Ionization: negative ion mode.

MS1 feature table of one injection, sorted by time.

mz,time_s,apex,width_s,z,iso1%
454.798,1092,1.5e1,5,-,-
626.662,1092,1.4e1,6,-,-
730.622,1092,1.2e1,4,-,-
217.866,1092,6.4e1,8,-,-
671.633,1092,2.7e1,3,-,-
378.778,1092,1.9e1,3,-,-
190.878,1092,1.9e1,9,-,-
718.650,1092,1.7e1,5,-,-
788.582,1092,1.2e1,3,-,-
701.615,1092,9.1e0,3,-,-
291.823,1092,9.1e0,4,-,-
147.946,1092,7.1e0,5,-,-
705.648,1092,5.1e0,4,-,-
480.727,1093,2.3e1,4,-,-
459.750,1093,1.8e1,5,-,-
297.816,1093,8.1e0,5,-,-
358.817,1093,8.1e0,6,-,-
638.650,1093,1.8e1,6,-,-
146.892,1093,1.6e1,8,-,-
333.804,1093,9.1e0,4,-,-
161.879,1093,7.3e0,7,-,-
433.708,1094,5.1e0,5,-,-
353.872,1094,5.1e0,3,-,-
290.800,1094,2.0e1,3,-,-
183.018,1094,1.5e1,8,-,-
162.989,1094,7.1e0,3,-,-
637.641,1095,8.1e0,4,-,-
352.859,1095,3.4e1,6,-,-
421.807,1096,1.2e1,4,-,-
105.941,1096,1.1e1,5,-,-
162.895,1096,1.4e1,3,-,-
215.868,1096,9.1e0,4,-,-
556.718,1096,6.8e0,4,-,-
493.716,1097,1.1e1,6,-,-
422.808,1097,1.1e1,4,-,-
718.593,1097,8.1e0,3,-,-
118.946,1097,8.1e0,5,-,-
453.789,1097,2.9e1,5,-,-
174.886,1097,2.9e1,3,-,-
364.799,1097,2.7e1,4,-,-
156.895,1097,8.1e0,3,-,-
103.921,1098,2.0e1,14,-,-
626.650,1098,5.1e0,4,-,-
218.871,1098,3.5e1,5,-,-
435.726,1098,1.6e1,6,-,-
467.759,1098,1.3e1,3,-,-
716.631,1098,1.2e1,4,-,-
504.725,1098,1.0e1,4,-,-
178.986,1098,9.1e0,4,-,-
478.713,1098,6.6e0,5,-,-
447.705,1098,5.1e0,4,-,-
576.675,1099,9.1e0,4,-,-
101.939,1099,8.4e0,3,-,-
151.923,1099,6.9e0,6,-,-
229.021,1099,6.1e0,5,-,-
128.932,1099,5.7e0,6,-,-
190.870,1099,5.1e0,5,-,-
347.801,1100,8.1e0,5,-,-
523.720,1100,7.1e0,5,-,-
615.722,1101,1.3e1,4,-,-
196.885,1101,5.1e0,5,-,-
303.814,1101,8.0e0,6,-,-
152.899,1102,2.1e1,12,-,-
145.932,1102,1.8e1,11,-,-
453.796,1102,2.6e1,2,-,-
570.724,1102,2.6e1,8,-,-
206.978,1102,1.7e1,10,-,-
118.996,1102,1.1e1,9,-,-
235.927,1102,5.1e0,4,-,-
533.718,1103,1.2e1,4,-,-
322.845,1103,1.0e1,8,-,-
190.881,1103,8.1e0,4,-,-
408.794,1103,1.7e1,4,-,-
656.742,1103,6.2e0,4,-,-
174.884,1104,3.1e1,5,-,-
336.863,1104,1.8e1,5,-,-
156.897,1104,1.4e1,11,-,-
454.793,1104,5.1e0,5,-,-
352.865,1104,2.5e1,4,-,-
217.864,1105,4.4e1,5,-,-
116.926,1105,1.2e1,4,-,-
496.731,1105,1.0e1,6,-,-
401.811,1105,5.1e0,3,-,-
482.789,1105,5.1e0,4,-,-
322.819,1105,1.0e1,4,-,-
146.890,1105,8.9e0,5,-,-
137.012,1106,5.1e1,48,-,-
335.807,1106,1.3e1,3,-,-
457.779,1106,7.1e0,8,-,-
262.866,1106,3.7e1,8,-,-
129.886,1106,1.0e1,7,-,-
100.937,1107,1.4e1,4,-,-
424.789,1107,1.3e1,6,-,-
105.937,1107,7.1e0,2,-,-
467.792,1107,8.1e0,3,-,-
451.782,1108,7.9e0,5,-,-
480.715,1108,6.1e0,6,-,-
158.899,1109,8.1e0,5,-,-
296.832,1109,5.1e0,6,-,-
174.883,1110,3.0e1,7,-,-
